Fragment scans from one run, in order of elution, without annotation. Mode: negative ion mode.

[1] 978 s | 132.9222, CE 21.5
strong (>30%): 115.9193
medium (5-30%): 100.9322 132.9222
weak (<5%): 116.9195

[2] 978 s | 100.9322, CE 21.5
strong (>30%): 100.9321
weak (<5%): 79.8768

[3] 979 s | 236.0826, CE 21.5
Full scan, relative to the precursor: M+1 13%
strong (>30%): 71.0400 91.9299 103.9188 174.0091 176.0241 178.0401
medium (5-30%): 87.9236 128.0910 145.9297 236.0830

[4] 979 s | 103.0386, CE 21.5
strong (>30%): 57.0331 103.0387
medium (5-30%): 59.0486 99.9244 100.9246

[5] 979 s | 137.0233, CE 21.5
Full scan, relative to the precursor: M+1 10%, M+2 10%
strong (>30%): 93.0331 137.0234
medium (5-30%): 71.0104 108.0201 124.0988

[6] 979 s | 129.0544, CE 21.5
strong (>30%): 85.0282 99.9242 101.0229 129.0547
medium (5-30%): 84.9835

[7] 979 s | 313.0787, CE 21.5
strong (>30%): 75.0073 91.0207
medium (5-30%): 53.0419 89.1158 255.2323

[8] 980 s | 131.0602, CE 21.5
strong (>30%): 87.0438 113.9250 131.0602
medium (5-30%): 59.0124 71.0910 71.0966 71.0999 85.0644 99.9243 113.0231

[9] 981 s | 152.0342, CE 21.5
strong (>30%): 152.0343
medium (5-30%): 67.0720 75.9596 91.9299

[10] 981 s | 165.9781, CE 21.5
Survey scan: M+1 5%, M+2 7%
strong (>30%): 165.9781
weak (<5%): 57.9743 70.0904 70.0946 134.0060

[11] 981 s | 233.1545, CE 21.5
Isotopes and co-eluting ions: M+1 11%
strong (>30%): 233.1540
weak (<5%): 83.0485 171.0276 188.9406

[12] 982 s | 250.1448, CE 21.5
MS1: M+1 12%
strong (>30%): 250.1445
medium (5-30%): 70.1011 103.9185 134.9862
weak (<5%): 50.9693 65.9619 166.0881

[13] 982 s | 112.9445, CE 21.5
strong (>30%): 68.9942

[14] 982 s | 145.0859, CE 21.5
strong (>30%): 100.9322 115.9194
medium (5-30%): 69.9753 83.0488 99.9244 101.0595 116.9195
weak (<5%): 99.0801 101.9324 116.9274 145.0859

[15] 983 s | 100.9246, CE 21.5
strong (>30%): 100.9246
medium (5-30%): 70.1004

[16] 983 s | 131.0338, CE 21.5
strong (>30%): 87.0437 113.9248
medium (5-30%): 85.0642 98.9380 99.9245 113.0228 131.0338

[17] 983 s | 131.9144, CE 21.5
strong (>30%): 115.9194
weak (<5%): 99.9247 100.9321

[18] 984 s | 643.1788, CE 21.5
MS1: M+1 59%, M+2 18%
strong (>30%): 115.9193 158.9744
medium (5-30%): 100.9323
weak (<5%): 341.3509 458.9887

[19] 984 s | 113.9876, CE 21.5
strong (>30%): 68.9943 69.9976
medium (5-30%): 97.9298 113.9875
weak (<5%): 59.0487

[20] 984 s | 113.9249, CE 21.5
strong (>30%): 68.9943 69.9976 113.9249
medium (5-30%): 97.9299
weak (<5%): 57.0330 59.0488

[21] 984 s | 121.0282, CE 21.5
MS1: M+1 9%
strong (>30%): 121.0283
medium (5-30%): 70.2990
weak (<5%): 69.0685 74.1572 87.2380

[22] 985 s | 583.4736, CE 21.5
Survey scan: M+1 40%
strong (>30%): 583.4727
medium (5-30%): 115.9193 144.9217
weak (<5%): 59.0612 75.9820 100.9324 124.0165 485.4002 539.4806 580.2482

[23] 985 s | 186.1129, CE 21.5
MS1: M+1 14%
strong (>30%): 68.9506 68.9549 125.0959 186.1127
medium (5-30%): 142.8971 158.8917
weak (<5%): 83.0765

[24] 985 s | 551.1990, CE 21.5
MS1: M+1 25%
strong (>30%): 112.9842
medium (5-30%): 68.9942 69.9666 69.9708
weak (<5%): 54.0535 76.0921 85.0900 115.8462 128.1085 192.9518 251.9677 330.9864 525.6027

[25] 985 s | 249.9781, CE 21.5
strong (>30%): 103.9187 132.9590 204.9813

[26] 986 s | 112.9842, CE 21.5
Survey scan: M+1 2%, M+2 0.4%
strong (>30%): 68.9942
medium (5-30%): 112.9842

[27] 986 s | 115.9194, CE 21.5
strong (>30%): 115.9194
medium (5-30%): 99.9243

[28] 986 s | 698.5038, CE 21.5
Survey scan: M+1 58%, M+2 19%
strong (>30%): 115.9193 158.9745
medium (5-30%): 100.9321
weak (<5%): 320.6570 559.4581

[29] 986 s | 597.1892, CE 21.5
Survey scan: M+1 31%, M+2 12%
strong (>30%): 115.9195 158.9745
medium (5-30%): 100.9321 112.9842
weak (<5%): 54.9997 71.0739 168.9695 220.0344 551.5234

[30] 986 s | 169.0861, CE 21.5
strong (>30%): 125.0960 169.0860
medium (5-30%): 63.9327 71.0488 97.0645 123.0801 125.0596

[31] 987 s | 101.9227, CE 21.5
strong (>30%): 99.9244 101.9227
medium (5-30%): 70.0769 70.0812
weak (<5%): 57.0331

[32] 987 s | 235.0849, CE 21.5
strong (>30%): 90.9321 102.9322 106.9271 145.0155 146.9588
medium (5-30%): 98.9679 103.9187 128.9847

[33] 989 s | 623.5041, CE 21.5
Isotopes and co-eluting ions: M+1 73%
strong (>30%): 623.5048
medium (5-30%): 71.0955
weak (<5%): 71.0899 71.0994 71.1027 71.9380 167.8640 205.1601 231.2355 328.9569

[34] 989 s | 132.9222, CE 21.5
strong (>30%): 115.9194
medium (5-30%): 100.9322 132.9222
weak (<5%): 71.0899 116.9196

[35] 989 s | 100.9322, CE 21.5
strong (>30%): 100.9322
medium (5-30%): 99.9244 100.9247
weak (<5%): 100.9022 100.9656

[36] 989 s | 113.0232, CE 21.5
strong (>30%): 68.9943

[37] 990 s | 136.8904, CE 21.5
strong (>30%): 136.8905
medium (5-30%): 93.0331
weak (<5%): 105.9356

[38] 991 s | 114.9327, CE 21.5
strong (>30%): 99.9243 114.9328
medium (5-30%): 68.9942 97.9298

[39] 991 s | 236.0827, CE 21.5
strong (>30%): 69.9217 174.0093 176.0246 178.0399
medium (5-30%): 78.9434 91.9301 103.9192 105.8521 107.9249 115.8826 133.9777 135.9925 145.9299 236.0827

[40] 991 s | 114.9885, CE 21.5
strong (>30%): 99.9244
medium (5-30%): 68.9943 97.9299

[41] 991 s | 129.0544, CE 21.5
strong (>30%): 71.0386 84.9373 84.9836 85.0281 99.9243 129.0541
medium (5-30%): 69.1030

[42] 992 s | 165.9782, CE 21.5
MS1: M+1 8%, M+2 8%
strong (>30%): 165.9781
weak (<5%): 70.0913 70.0956 134.0063 159.9565

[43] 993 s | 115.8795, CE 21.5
strong (>30%): 99.9244
medium (5-30%): 115.8791

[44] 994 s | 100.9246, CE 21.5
strong (>30%): 99.9244 100.9322
medium (5-30%): 100.9247
weak (<5%): 100.8985 100.9627

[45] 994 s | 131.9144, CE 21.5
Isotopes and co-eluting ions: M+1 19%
strong (>30%): 115.9194
medium (5-30%): 99.9243 100.9322

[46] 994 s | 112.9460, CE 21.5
strong (>30%): 68.9942

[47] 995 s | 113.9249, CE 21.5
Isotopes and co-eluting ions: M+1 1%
strong (>30%): 68.9943 69.9976 113.9249
medium (5-30%): 97.9299
weak (<5%): 56.0180 57.0331 59.0487

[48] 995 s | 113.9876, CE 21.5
strong (>30%): 68.9943 69.9976
medium (5-30%): 97.9299 113.9877
weak (<5%): 57.0331 59.0485

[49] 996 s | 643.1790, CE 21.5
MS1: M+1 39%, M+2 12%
strong (>30%): 115.9193 158.9744
medium (5-30%): 100.9322
weak (<5%): 351.4096 543.6962

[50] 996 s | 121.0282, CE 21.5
strong (>30%): 121.0282
weak (<5%): 94.0280 100.9245

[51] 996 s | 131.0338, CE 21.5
strong (>30%): 113.9249
medium (5-30%): 70.9468 70.9510 85.0645 87.0438 99.9244 131.0336

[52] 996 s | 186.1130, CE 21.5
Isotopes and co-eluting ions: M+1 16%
strong (>30%): 125.0960 186.1128
medium (5-30%): 71.0908 71.0959 71.0991 142.8970 158.8915
weak (<5%): 59.9345 89.9375 98.9906 99.9246 101.0168 127.8885 139.8879

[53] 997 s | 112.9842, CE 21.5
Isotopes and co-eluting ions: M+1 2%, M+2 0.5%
strong (>30%): 68.9943
medium (5-30%): 112.9842

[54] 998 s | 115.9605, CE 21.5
strong (>30%): 99.9244

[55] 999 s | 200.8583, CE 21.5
strong (>30%): 200.8584
medium (5-30%): 99.9243

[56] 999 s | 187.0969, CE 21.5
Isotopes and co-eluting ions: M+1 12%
strong (>30%): 125.0959 187.0969
medium (5-30%): 142.8970 143.8976 158.8921 159.8929
weak (<5%): 99.9243 106.1341 116.9272 125.0593 126.0995

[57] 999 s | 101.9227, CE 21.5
strong (>30%): 99.9244 101.9227
medium (5-30%): 70.0760 70.0802
weak (<5%): 57.0332

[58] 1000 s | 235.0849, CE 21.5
strong (>30%): 90.9320 102.9323 106.9266 128.9842 145.0154 146.9586 178.0398 202.9384
medium (5-30%): 89.9244 103.9189 173.0114 199.8505

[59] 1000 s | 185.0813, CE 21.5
strong (>30%): 140.8986 141.0910 156.8937 185.0813
medium (5-30%): 71.0934 71.0971 77.0907 92.8946 97.0640 99.9244 125.0955 169.9964

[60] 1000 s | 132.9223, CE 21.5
strong (>30%): 115.9194
medium (5-30%): 100.9322 132.9222
weak (<5%): 116.9195

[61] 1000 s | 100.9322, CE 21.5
strong (>30%): 100.9322
medium (5-30%): 99.9244 100.9247
weak (<5%): 100.9646

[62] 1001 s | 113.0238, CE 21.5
strong (>30%): 68.9943

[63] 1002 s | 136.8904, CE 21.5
strong (>30%): 136.8905
medium (5-30%): 93.0330
weak (<5%): 69.8936 93.0444 108.0204 118.8424

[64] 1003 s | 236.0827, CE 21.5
strong (>30%): 68.8928 68.8971 176.0245 178.0402
medium (5-30%): 91.9301 103.9187 107.9248 125.0732 145.9296 174.0089 203.9411 204.9403 236.0825

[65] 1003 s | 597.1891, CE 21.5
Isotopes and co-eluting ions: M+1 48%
strong (>30%): 115.9193 158.9744
medium (5-30%): 50.9958 96.0426 100.9322 112.9843 146.9982 168.1610
weak (<5%): 76.0943 238.1252 344.9860

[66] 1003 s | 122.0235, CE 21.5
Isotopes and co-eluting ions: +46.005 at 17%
strong (>30%): 70.4980 122.0236
medium (5-30%): 56.5552 94.0283

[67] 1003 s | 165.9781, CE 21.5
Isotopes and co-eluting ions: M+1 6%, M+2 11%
strong (>30%): 165.9781
weak (<5%): 57.9743 70.0907 70.0949 139.8413

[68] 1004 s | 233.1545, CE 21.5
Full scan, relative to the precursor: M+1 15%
strong (>30%): 233.1541
weak (<5%): 113.1115 115.9880 201.9404 203.1473

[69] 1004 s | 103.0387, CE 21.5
strong (>30%): 57.0331 59.0487
medium (5-30%): 99.9244 100.9242 103.0389

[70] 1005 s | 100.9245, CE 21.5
strong (>30%): 100.9322
medium (5-30%): 99.9244 100.9247
weak (<5%): 100.9005

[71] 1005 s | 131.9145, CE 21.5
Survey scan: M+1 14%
strong (>30%): 115.9194
medium (5-30%): 99.9244 100.9322

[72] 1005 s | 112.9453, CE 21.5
strong (>30%): 68.9942

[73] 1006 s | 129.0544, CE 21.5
strong (>30%): 70.1018 85.0280 99.9244
medium (5-30%): 84.9372 101.0229 103.0205 129.0539

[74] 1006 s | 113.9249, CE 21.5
strong (>30%): 68.9942 69.9976 113.9249
medium (5-30%): 97.9299
weak (<5%): 57.0328 59.0486

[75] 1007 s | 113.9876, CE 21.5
strong (>30%): 68.9943 69.9976 97.9299
medium (5-30%): 113.9877
weak (<5%): 59.0488

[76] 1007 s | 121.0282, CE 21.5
strong (>30%): 121.0282
weak (<5%): 74.0365 94.0285

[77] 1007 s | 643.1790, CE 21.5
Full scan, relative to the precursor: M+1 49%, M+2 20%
strong (>30%): 115.9195 158.9745
medium (5-30%): 100.9320
weak (<5%): 103.1320 259.1853

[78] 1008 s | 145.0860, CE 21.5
strong (>30%): 100.9322 115.9194
medium (5-30%): 116.9195
weak (<5%): 83.0488 99.9243 101.0594 101.9323 116.9273

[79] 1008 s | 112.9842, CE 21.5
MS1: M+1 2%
strong (>30%): 68.9943
medium (5-30%): 112.9842

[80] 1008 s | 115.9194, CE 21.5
strong (>30%): 115.9194
medium (5-30%): 99.9243

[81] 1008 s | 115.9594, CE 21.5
strong (>30%): 99.9243

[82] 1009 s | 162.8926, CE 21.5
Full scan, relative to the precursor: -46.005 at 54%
strong (>30%): 162.8926
medium (5-30%): 118.9230 118.9912 119.0489
weak (<5%): 73.0793 101.9228 116.9274 119.0129 142.9239

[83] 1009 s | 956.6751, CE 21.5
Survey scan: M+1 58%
strong (>30%): 279.2331 738.5085
medium (5-30%): 82.0588 476.2799

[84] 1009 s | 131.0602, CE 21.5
strong (>30%): 113.9249 131.0601
medium (5-30%): 87.0436 98.9377 99.9242
weak (<5%): 54.8987 85.0643

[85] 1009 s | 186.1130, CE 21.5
strong (>30%): 125.0958 186.1126
medium (5-30%): 70.9492 142.8970 158.8920
weak (<5%): 141.9043

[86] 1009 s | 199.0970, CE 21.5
strong (>30%): 70.9160 97.9300 99.9245 155.1068 156.8935 199.0970
medium (5-30%): 96.9250 107.1091 110.9415 111.0802 114.9967 137.0960 152.9164 166.8900

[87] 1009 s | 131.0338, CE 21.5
strong (>30%): 113.9249
medium (5-30%): 71.0939 71.0973 85.0641 87.0436 99.9243 131.0338
weak (<5%): 59.9178 71.0888 91.8839 98.9377

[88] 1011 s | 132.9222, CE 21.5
strong (>30%): 115.9193
medium (5-30%): 100.9322 132.9222
weak (<5%): 116.9195

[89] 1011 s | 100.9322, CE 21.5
strong (>30%): 100.9321
medium (5-30%): 99.9243 100.9247
weak (<5%): 100.8988

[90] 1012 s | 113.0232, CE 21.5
strong (>30%): 68.9942

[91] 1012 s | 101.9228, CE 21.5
strong (>30%): 99.9244 101.9227
weak (<5%): 60.9141

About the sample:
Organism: Solanum lycopersicum
Acquired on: Thermo Q Exactive Plus Orbitrap
Extract: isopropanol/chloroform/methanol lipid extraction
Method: C30 reversed phase, negative mode
Strain: Moneymaker
Treatment: hypoxia (48 h waterlogging)
Material: roots
Run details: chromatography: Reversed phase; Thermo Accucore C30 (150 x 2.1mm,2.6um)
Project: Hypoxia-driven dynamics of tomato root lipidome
